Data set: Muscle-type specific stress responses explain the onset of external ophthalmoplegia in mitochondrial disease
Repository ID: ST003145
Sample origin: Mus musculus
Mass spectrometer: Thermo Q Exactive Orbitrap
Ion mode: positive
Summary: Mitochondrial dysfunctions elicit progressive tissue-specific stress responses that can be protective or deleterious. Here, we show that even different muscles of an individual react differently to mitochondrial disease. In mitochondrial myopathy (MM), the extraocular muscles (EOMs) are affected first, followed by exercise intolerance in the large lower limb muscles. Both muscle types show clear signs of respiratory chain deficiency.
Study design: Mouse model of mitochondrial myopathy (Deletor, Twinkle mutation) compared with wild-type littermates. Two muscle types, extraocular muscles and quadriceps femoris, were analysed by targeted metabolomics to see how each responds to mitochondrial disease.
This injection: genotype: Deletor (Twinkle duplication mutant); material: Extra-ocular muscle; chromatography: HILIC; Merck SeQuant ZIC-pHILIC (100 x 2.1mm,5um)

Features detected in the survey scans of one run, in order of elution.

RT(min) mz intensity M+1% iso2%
2.44 266.196 6.0e5 - -
2.44 245.175 6.0e5 - -
2.44 340.233 5.9e5 - -
2.44 251.164 5.8e5 - -
2.44 259.190 5.6e5 - -
2.44 163.112 5.6e5 - -
2.44 362.217 5.5e5 - -
2.44 286.201 5.3e5 - -
2.44 263.149 5.0e5 - -
2.44 285.169 5.0e5 - -
2.44 362.181 4.8e5 - -
2.44 236.164 4.6e5 - -
2.44 191.107 4.2e5 - -
2.44 329.005 4.0e5 - -
2.44 339.193 4.0e5 - -
2.46 82.053 1.4e6 - -
2.46 252.159 1.4e6 - -
2.46 101.060 1.1e6 - -
2.46 229.107 1.1e6 - -
2.46 294.191 9.9e5 - -
2.46 265.196 9.4e5 - -
2.46 209.117 8.9e5 - -
2.46 234.170 8.7e5 - -
2.46 280.175 8.7e5 - -
2.46 217.143 8.2e5 - -
2.46 219.123 8.1e5 - -
2.46 237.185 7.5e5 - -
2.46 207.138 5.6e5 - -
2.46 390.248 5.6e5 - -
2.46 464.314 5.1e5 - -
2.46 265.180 5.0e5 - -
2.46 312.238 3.5e5 - -
2.48 181.122 2.0e6 - -
2.48 238.165 1.8e6 - -
2.48 211.169 1.6e6 - -
2.48 197.154 1.2e6 - -
2.48 304.175 1.1e6 - -
2.48 230.211 1.1e6 - -
2.48 349.186 9.7e5 - -
2.48 244.154 8.9e5 - -
2.48 245.138 8.6e5 - -
2.48 332.170 8.5e5 - -
2.48 231.159 8.0e5 - -
2.48 418.280 7.4e5 - -
2.48 478.293 5.7e5 - -
2.48 652.412 5.1e5 - -
2.48 296.186 5.1e5 - -
2.48 289.164 4.6e5 - -
2.48 320.170 4.3e5 - -
2.48 221.117 3.9e5 - -
2.50 246.170 1.9e6 - -
2.50 211.133 1.9e6 - -
2.50 192.115 1.6e6 - -
2.50 239.128 1.2e6 - -
2.50 330.227 1.1e6 - -
2.50 267.159 1.0e6 - -
2.50 608.384 8.9e5 - -
2.50 193.122 8.4e5 - -
2.50 235.169 6.5e5 - -
2.50 520.275 6.4e5 - -
2.50 331.175 5.6e5 - -
2.50 194.112 5.0e5 - -
2.50 460.266 4.8e5 - -
2.50 329.232 4.5e5 - -
2.50 301.216 4.5e5 - -
2.50 123.117 4.3e5 - -
2.50 392.228 4.2e5 - -
2.52 366.212 1.9e6 - -
2.52 249.148 1.8e6 - -
2.52 248.149 1.6e6 - -
2.52 153.091 1.3e6 - -
2.52 230.139 1.1e6 - -
2.52 564.359 1.0e6 - -
2.52 278.186 8.9e5 - -
2.52 215.164 8.6e5 - -
2.52 222.149 8.1e5 - -
2.52 214.180 7.9e5 - -
2.52 481.312 7.5e5 - -
2.52 253.143 7.1e5 - -
2.52 350.217 6.6e5 - -
2.52 282.191 6.0e5 - -
2.52 121.101 4.9e5 - -
2.52 390.212 4.8e5 - -
2.52 228.168 4.6e5 - -
2.52 217.163 4.2e5 - -
2.52 448.290 4.1e5 - -
2.52 163.148 3.5e5 - -
2.54 202.180 1.9e6 - -
2.54 169.122 1.6e6 - -
2.54 520.332 1.6e6 34 -
2.54 209.154 1.5e6 - -
2.54 231.123 1.4e6 - -
2.54 262.165 1.0e6 - -
2.54 274.165 9.7e5 - -
2.54 290.160 7.8e5 - -
2.54 231.138 7.5e5 - -
2.54 298.186 7.2e5 - -
2.54 256.154 7.0e5 - -
2.54 284.170 6.7e5 - -
2.54 342.140 6.6e5 - -
2.54 248.186 6.1e5 - -
2.54 204.159 5.9e5 - -
2.54 266.175 5.5e5 - -
2.54 534.311 5.4e5 - -
2.54 245.186 4.8e5 - -
2.54 87.044 4.5e5 - -
2.54 175.148 4.2e5 - -
2.54 304.285 4.1e5 - -
2.56 213.112 1.6e6 - -
2.56 268.212 1.6e6 - -
2.56 187.133 1.4e6 - -
2.56 270.191 1.3e6 - -
2.56 183.138 1.3e6 - -
2.56 198.185 9.9e5 - -
2.56 334.186 9.1e5 - -
2.56 210.126 7.4e5 - -
2.56 199.169 7.0e5 - -
2.56 87.080 5.9e5 - -
2.56 229.199 5.8e5 - -
2.56 314.217 5.4e5 - -
2.56 147.117 4.6e5 - -
2.58 191.128 1.5e6 - -
2.58 242.175 1.0e6 - -
2.58 264.180 8.9e5 - -
2.58 352.197 7.5e5 - -
2.58 347.290 6.4e5 - -
2.58 325.248 5.4e5 - -
2.58 300.180 4.4e5 - -
2.58 118.065 4.1e5 - -
2.58 163.075 4.0e5 - -
2.60 232.154 1.7e6 - -
2.60 319.259 1.5e6 - -
2.60 270.218 1.4e6 - -
2.60 135.080 6.2e5 - -
2.60 280.167 5.9e5 - -
2.60 306.155 5.9e5 - -
2.60 177.148 4.3e5 - -
2.60 380.192 3.2e5 - -
2.61 234.134 1.9e6 - -
2.61 230.175 1.9e6 - -
2.61 533.325 1.7e6 23 -
2.61 237.170 1.6e6 - -
2.61 240.144 1.6e6 - -
2.61 336.202 1.5e6 - -
2.61 171.149 1.5e6 - -
2.61 265.164 1.4e6 - -
2.61 200.164 1.2e6 - -
2.61 165.127 1.0e6 - -
2.61 185.081 9.8e5 - -
2.61 343.186 9.6e5 - -
2.61 301.164 9.6e5 - -
2.61 139.112 7.4e5 - -
2.61 208.154 7.2e5 - -
2.61 208.133 6.2e5 - -
2.61 136.022 5.9e5 - -
2.61 195.102 5.8e5 - -
2.61 222.133 5.5e5 - -
2.61 289.257 5.4e5 - -
2.61 300.701 5.1e5 - -
2.61 267.180 4.9e5 - -
2.61 338.181 4.7e5 - -
2.63 202.107 2.0e6 - -
2.63 207.102 1.5e6 - -
2.63 139.075 1.3e6 - -
2.63 189.112 8.4e5 - -
2.63 490.286 7.8e5 - -
2.63 227.212 7.6e5 - -
2.63 133.101 7.6e5 - -
2.63 210.112 7.2e5 - -
2.63 185.154 7.1e5 - -
2.63 149.096 6.4e5 - -
2.63 167.070 6.4e5 - -
2.63 151.112 6.1e5 - -
2.63 276.144 6.0e5 - -
2.63 127.112 5.9e5 - -
2.63 217.191 5.7e5 - -
2.63 220.146 5.5e5 - -
2.63 237.133 4.8e5 - -
2.63 113.096 4.4e5 - -
2.63 210.185 4.2e5 - -
2.63 167.143 3.7e5 - -
2.63 191.143 3.2e5 - -
2.65 254.160 1.6e6 - -
2.65 179.107 8.2e5 - -
2.65 149.117 4.9e5 - -
2.67 225.112 1.2e6 - -
2.67 186.149 1.1e6 - -
2.67 174.140 1.0e6 - -
2.67 252.144 9.9e5 - -
2.67 226.165 9.5e5 - -
2.67 446.259 9.3e5 - -
2.67 260.149 8.4e5 - -
2.67 231.170 6.6e5 - -
2.67 175.133 6.5e5 - -
2.67 257.222 5.7e5 - -
2.67 203.091 5.2e5 - -
2.67 147.080 4.5e5 - -
2.67 184.170 4.4e5 - -
2.67 115.075 3.8e5 - -
2.69 223.154 1.9e6 - -
2.69 173.117 1.7e6 - -
2.69 179.091 1.4e6 - -
2.69 174.143 1.3e6 - -
2.69 268.175 1.2e6 - -
2.69 410.239 1.1e6 - -
2.69 322.186 9.5e5 - -
2.69 171.138 9.0e5 - -
2.69 327.201 8.5e5 - -
2.69 243.123 7.6e5 - -
2.69 182.154 7.4e5 - -
2.69 197.081 7.1e5 - -
2.69 256.263 5.9e5 - -
2.69 318.300 5.0e5 - -
2.69 180.138 4.9e5 - -
2.69 136.112 4.7e5 - -
2.71 117.091 1.5e6 - -
2.71 350.181 7.9e5 - -
2.71 85.065 7.1e5 - -
2.71 214.144 5.5e5 - -
2.71 188.092 5.5e5 - -
2.71 324.165 5.0e5 - -
2.71 124.087 4.4e5 - -
2.71 150.091 4.2e5 - -
2.71 97.040 3.6e5 - -
2.71 217.163 3.2e5 - -
2.73 196.118 1.8e6 - -
2.73 206.175 1.8e6 - -
2.73 182.139 1.3e6 - -
2.73 343.295 1.3e6 - -
2.73 230.248 1.2e6 - -
2.73 196.097 8.5e5 - -
2.73 175.146 6.1e5 - -
2.73 176.107 5.4e5 - -
2.73 246.134 5.4e5 - -
2.73 329.005 5.3e5 - -
2.73 205.143 4.7e5 - -
2.73 261.133 3.7e5 - -
2.73 192.102 3.5e5 - -
2.73 274.237 3.3e5 - -
2.73 137.133 3.1e5 - -
2.75 137.096 1.5e6 - -
2.75 218.157 1.1e6 - -
2.75 210.133 1.0e6 - -
2.75 253.164 1.0e6 - -
2.75 184.133 9.2e5 - -
2.75 109.101 8.9e5 - -
2.75 190.144 7.9e5 - -
2.75 182.081 6.8e5 - -
2.75 278.160 6.5e5 - -
2.75 158.154 6.2e5 - -
2.75 308.170 6.2e5 - -
2.75 262.201 6.1e5 - -
2.75 471.255 6.0e5 - -
2.75 211.144 5.6e5 - -
2.75 218.175 5.3e5 - -
2.75 170.154 5.1e5 - -
2.75 103.075 4.9e5 - -
2.75 196.133 4.8e5 - -
2.75 198.025 4.7e5 - -
2.75 157.122 4.6e5 - -
2.75 170.081 4.3e5 - -
2.75 168.138 4.2e5 - -
2.75 162.091 4.0e5 - -
2.75 213.123 3.8e5 - -
2.75 232.112 3.3e5 - -
2.75 111.080 3.2e5 - -
2.77 292.212 1.6e6 - -
2.77 402.233 1.5e6 - -
2.77 158.118 1.3e6 - -
2.77 146.118 9.9e5 - -
2.77 260.258 9.1e5 - -
2.77 140.107 8.7e5 - -
2.77 182.118 7.9e5 - -
2.77 58.065 6.5e5 - -
2.77 336.070 6.3e5 - -
2.77 60.045 5.4e5 - -
2.77 107.070 5.1e5 - -
2.77 464.285 4.9e5 - -
2.77 179.070 4.4e5 - -
2.77 97.065 4.1e5 - -
2.77 248.222 3.8e5 - -
2.79 152.107 1.5e6 - -
2.79 180.102 1.1e6 - -
2.79 198.149 1.1e6 - -
2.79 73.065 9.9e5 - -
2.79 160.097 7.6e5 - -
2.79 129.127 6.9e5 - -
2.79 135.117 6.8e5 - -
2.79 211.096 5.5e5 - -
2.79 122.096 5.3e5 - -
2.79 57.070 3.9e5 - -
2.81 179.128 1.4e6 - -
2.81 307.175 8.5e5 - -
2.81 194.117 7.5e5 - -
2.81 361.196 7.1e5 - -
2.81 426.321 5.4e5 - -
2.81 168.110 5.2e5 - -
2.81 192.139 4.2e5 - -
2.83 248.141 1.3e6 - -
2.83 220.154 1.1e6 - -
2.83 296.170 9.8e5 - -
2.83 238.144 8.8e5 - -
2.83 196.154 6.6e5 - -
2.83 284.207 6.3e5 - -
2.83 316.248 5.9e5 - -
2.83 199.107 5.6e5 - -
2.83 233.102 5.1e5 - -
2.83 158.096 4.8e5 - -
2.83 208.097 4.7e5 - -
2.83 217.155 4.5e5 - -
2.83 250.128 4.0e5 - -
2.83 146.081 3.2e5 - -
2.85 138.091 1.9e6 - -
2.85 152.084 1.9e6 - -
2.85 224.149 1.7e6 - -
2.85 356.183 1.7e6 - -
2.85 114.066 1.6e6 - -
2.85 59.049 1.5e6 - -
2.85 159.102 1.3e6 - -
2.85 229.155 1.3e6 - -
2.85 130.123 1.2e6 - -
2.85 290.232 1.1e6 - -
2.85 200.128 1.1e6 - -
2.85 95.085 1.1e6 - -
2.85 154.081 1.1e6 - -
2.85 123.080 1.0e6 - -
2.85 143.107 1.0e6 - -
2.85 439.229 1.0e6 - -
2.85 235.117 8.3e5 - -
2.85 91.075 7.6e5 - -
2.85 215.091 7.2e5 - -
2.85 181.086 7.1e5 - -
2.85 340.259 7.0e5 - -
2.85 185.128 6.8e5 - -
2.85 238.128 6.7e5 - -
2.85 314.232 6.1e5 - -
2.85 247.117 6.0e5 - -
2.85 275.149 5.1e5 - -
2.85 236.149 5.0e5 - -
2.85 70.065 4.9e5 - -
2.85 304.211 4.6e5 - -
2.85 318.227 4.5e5 - -
2.85 134.073 4.2e5 - -
2.85 198.112 3.8e5 - -
2.85 280.139 3.7e5 - -
2.85 148.076 3.7e5 - -
2.87 127.075 2.1e6 - -
2.87 151.075 1.9e6 - -
2.87 166.086 1.6e6 - -
2.87 288.217 1.6e6 - -
2.87 207.123 1.6e6 - -
2.87 215.139 1.5e6 - -
2.87 152.128 1.3e6 - -
2.87 240.180 1.3e6 - -
2.87 168.102 1.2e6 - -
2.87 174.113 1.2e6 - -
2.87 238.157 1.1e6 - -
2.87 160.133 1.1e6 - -
2.87 156.102 1.0e6 - -
2.87 297.154 8.2e5 - -
2.87 81.070 8.1e5 - -
2.87 145.086 7.7e5 - -
2.87 548.201 7.0e5 - -
2.87 125.096 6.6e5 - -
2.87 203.139 6.4e5 - -
2.87 129.054 6.4e5 - -
2.87 143.070 6.1e5 - -
2.87 201.123 6.0e5 - -
2.87 116.071 6.0e5 - -
2.87 185.092 5.8e5 - -
2.87 131.070 5.8e5 - -
2.87 175.096 5.7e5 - -
2.87 193.107 5.5e5 - -
2.87 154.086 5.5e5 - -
2.87 186.185 4.9e5 - -
2.87 294.154 4.7e5 - -
2.87 247.240 4.6e5 - -
2.87 264.144 4.5e5 - -
2.87 128.071 4.5e5 - -
2.87 218.102 4.3e5 - -
2.87 57.070 4.3e5 - -
2.87 148.043 3.9e5 - -
2.87 178.086 3.9e5 - -
2.87 184.097 3.2e5 - -
2.89 137.060 1.1e6 - -
2.89 124.076 9.1e5 - -
2.89 116.107 8.2e5 - -
2.89 205.107 5.1e5 - -
2.91 186.112 1.6e6 - -
2.91 129.091 1.6e6 - -
2.91 246.253 7.0e5 - -
2.91 218.197 6.1e5 - -
2.91 251.149 5.0e5 - -
2.91 355.368 2.7e5 - -
2.92 134.117 3.2e5 - -
2.92 149.117 2.9e5 - -
2.92 316.284 2.2e5 - -
2.92 301.164 1.9e5 - -
2.94 209.102 2.0e6 - -
2.94 100.076 1.7e6 - -
